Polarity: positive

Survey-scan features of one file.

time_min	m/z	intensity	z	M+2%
3.97	177.061	2.5e1	-	-
3.98	640.279	3.3e1	-	-
3.98	128.957	2.7e1	-	-
3.99	186.962	2.1e1	-	-
4.00	435.987	6.6e1	-	-
4.00	432.013	6.2e1	-	-
4.00	610.158	4.1e1	-	-
4.00	583.175	3.1e1	-	-
4.00	128.954	2.8e1	-	-
4.00	632.328	2.3e1	-	-
4.01	434.008	2.7e1	-	-
4.01	632.652	2.0e1	-	-
4.01	102.094	1.6e1	-	-
4.01	155.000	1.3e1	-	-
4.02	778.197	4.1e1	-	-
4.02	227.172	2.9e1	-	-
4.02	263.144	1.8e1	-	-
4.03	191.149	6.5e1	-	-
4.03	353.058	6.8e1	-	-
4.03	654.326	2.6e1	-	-
4.03	309.071	2.4e1	-	-
4.04	416.239	3.7e1	-	-
4.05	130.969	2.8e1	-	-
4.05	954.131	2.3e1	-	-
4.05	111.021	2.1e1	-	-
4.06	452.238	6.2e1	1	-
4.06	445.122	1.6e1	-	-
4.07	956.160	5.7e1	1	50
4.08	677.160	4.6e1	-	-
4.09	111.024	2.2e1	-	-
4.12	481.104	3.5e1	-	-
4.13	883.434	1.3e1	-	-
4.14	159.105	6.4e1	-	-
4.14	447.108	5.0e1	-	-
4.14	691.334	3.3e1	-	-
4.14	102.097	1.9e1	-	-
4.14	375.143	1.7e1	-	-
4.15	613.173	2.2e1	-	-
4.15	653.211	1.6e1	-	-
4.15	461.276	1.2e1	-	-
4.16	587.153	7.3e1	-	-
4.16	619.090	5.5e1	-	-
4.16	1184.246	5.1e1	-	-
4.16	1152.316	2.7e1	-	-
4.16	529.127	2.6e1	-	-
4.16	1748.423	2.5e1	-	-
4.16	1167.262	2.0e1	-	-
4.16	929.498	1.4e1	-	-
4.17	592.129	6.6e1	1	-
4.17	664.087	5.2e1	-	-
4.17	565.719	4.8e1	-	-
4.17	591.623	4.1e1	-	-
4.17	1151.331	3.7e1	-	-
4.17	603.126	2.8e1	-	-
4.17	303.158	2.3e1	-	-
4.17	620.081	1.7e1	-	-
4.17	900.669	1.4e1	-	-
4.17	697.197	1.3e1	-	-
4.19	181.055	6.6e1	-	-
4.19	337.066	4.8e1	-	-
4.19	199.067	1.7e1	-	-
4.21	141.963	4.9e1	-	-
4.22	757.245	7.0e1	-	-
4.22	373.261	1.7e1	-	-
4.23	177.060	3.4e1	-	-
4.23	610.278	2.1e1	-	-
4.23	361.157	1.7e1	-	-
4.24	593.163	3.1e1	-	-
4.24	330.256	2.4e1	-	-
4.25	130.970	3.0e1	-	-
4.25	369.120	2.1e1	-	-
4.28	1246.289	3.1e1	-	-
4.28	618.159	2.2e1	-	-
4.29	1836.443	6.2e1	1	65
4.29	1785.525	6.1e1	-	-
4.30	529.044	3.1e1	-	-
4.31	633.134	4.2e1	-	-
4.31	612.180	2.1e1	-	-
4.32	577.164	4.2e1	-	-
4.33	787.231	3.2e1	-	-
4.36	141.960	4.8e1	-	-
4.36	593.164	3.5e1	-	-
4.36	111.022	3.1e1	-	-
4.36	128.957	3.5e1	-	-
4.36	608.965	2.9e1	3	-
4.37	130.974	4.6e1	-	-
4.37	593.152	3.4e1	-	-
4.37	111.985	1.4e1	-	-
4.38	105.036	5.2e1	-	-
4.39	197.088	6.3e1	-	-
4.39	202.095	5.3e1	-	-
4.39	1567.326	4.9e1	-	-
4.39	813.131	4.3e1	-	-
4.39	664.093	3.4e1	-	-
4.41	1434.299	3.0e1	-	-
4.41	1435.330	2.9e1	-	-
4.41	791.214	6.0e1	-	-
4.41	320.081	4.5e1	-	-
4.41	623.141	4.4e1	-	-
4.41	225.153	1.9e1	-	-
4.42	841.157	4.4e1	-	-
4.42	625.435	3.4e1	-	-
4.42	559.070	2.4e1	-	-
4.43	801.204	6.9e1	-	-
4.43	624.172	5.8e1	-	-
4.43	1303.286	5.7e1	-	-
4.43	1464.319	4.6e1	-	-
4.43	647.172	4.4e1	-	-
4.43	786.205	4.0e1	-	-
4.43	651.641	2.4e1	-	-
4.44	809.213	2.3e1	-	-
4.46	337.062	2.1e1	-	-
4.46	130.971	3.8e1	-	-
4.46	209.088	2.8e1	-	-
4.46	235.189	2.5e1	-	-
4.46	339.078	1.8e1	-	-
4.46	804.793	1.7e1	-	-
4.46	796.431	1.2e1	-	-
4.47	346.239	2.3e1	-	-
4.48	249.120	3.5e1	-	-
4.48	577.168	3.4e1	-	-
4.49	279.172	3.2e1	-	-
4.50	359.230	2.6e1	-	-
4.51	102.094	1.9e1	-	-
4.52	515.251	3.0e1	-	-
4.52	186.964	2.7e1	-	-
4.52	331.091	1.8e1	-	-
4.53	580.186	3.2e1	-	-
4.53	112.961	1.2e1	-	-
4.55	593.166	5.0e1	-	-
4.55	597.187	3.3e1	-	-
4.55	624.176	1.4e1	-	-
4.56	130.968	3.8e1	-	-
4.56	147.050	2.3e1	-	-
4.57	496.228	7.2e1	-	-
4.59	316.233	3.7e1	-	-
4.59	610.200	3.4e1	-	-
4.59	100.511	1.2e1	-	-
4.60	111.986	2.1e1	-	-
4.61	462.278	4.3e1	-	-
4.62	581.164	6.8e1	-	-
4.62	363.151	4.6e1	1	-
4.62	223.135	3.5e1	-	-
4.62	112.018	1.5e1	-	-
4.62	819.221	1.2e1	-	-
4.63	578.174	2.4e1	-	-
4.64	141.961	5.1e1	-	-
4.65	137.064	5.7e1	-	-
4.65	128.956	4.2e1	-	-
4.65	175.081	1.4e1	-	-
4.66	342.147	5.3e1	-	-
4.66	401.166	1.2e1	-	-
4.67	539.241	4.9e1	-	-
4.68	789.210	4.7e1	-	-
4.68	102.095	1.6e1	-	-
4.68	597.188	1.4e1	-	-
4.68	303.062	4.3e1	-	-
4.68	148.055	3.8e1	-	-
4.69	540.248	5.8e1	-	-
4.69	313.149	5.5e1	-	-
4.69	578.181	3.0e1	-	-
4.69	565.167	1.5e1	-	-
4.71	445.127	1.8e1	-	-
4.73	533.219	2.4e1	-	-
4.74	448.114	3.8e1	-	-
4.74	735.914	3.4e1	2	-
4.74	287.063	4.2e1	-	-
4.76	111.019	3.3e1	-	-
4.76	699.092	1.3e1	-	-
4.77	759.232	1.9e1	-	-
4.78	802.251	6.1e1	-	-
4.78	433.130	1.6e1	-	-
4.79	787.235	4.0e1	-	-
4.79	115.970	2.6e1	-	-
4.80	113.967	5.6e1	-	-
4.80	186.962	3.5e1	-	-
4.80	110.021	1.7e1	-	-
4.80	111.988	1.5e1	-	-
4.80	145.931	1.3e1	-	-
4.81	578.168	3.1e1	-	-
4.81	112.020	1.8e1	-	-
4.82	503.212	1.5e1	-	-
4.83	758.035	5.5e1	-	-
4.83	463.136	3.3e1	-	-
4.83	155.001	1.9e1	-	-
4.84	375.012	4.8e1	-	-
4.84	334.989	2.1e1	-	-
4.85	854.161	5.6e1	-	-
4.85	165.058	4.6e1	-	-
4.85	840.148	1.3e1	-	-
4.85	814.206	1.2e1	-	-
4.85	855.153	5.4e1	-	-
4.85	1602.483	5.2e1	-	-
4.85	1624.375	2.5e1	1	-
4.86	795.139	5.3e1	-	-
4.86	1074.189	1.2e1	-	-
4.87	1572.470	6.2e1	-	-
4.87	1594.386	4.7e1	1	74
4.87	1513.454	3.8e1	-	-
4.87	1264.363	3.5e1	-	-
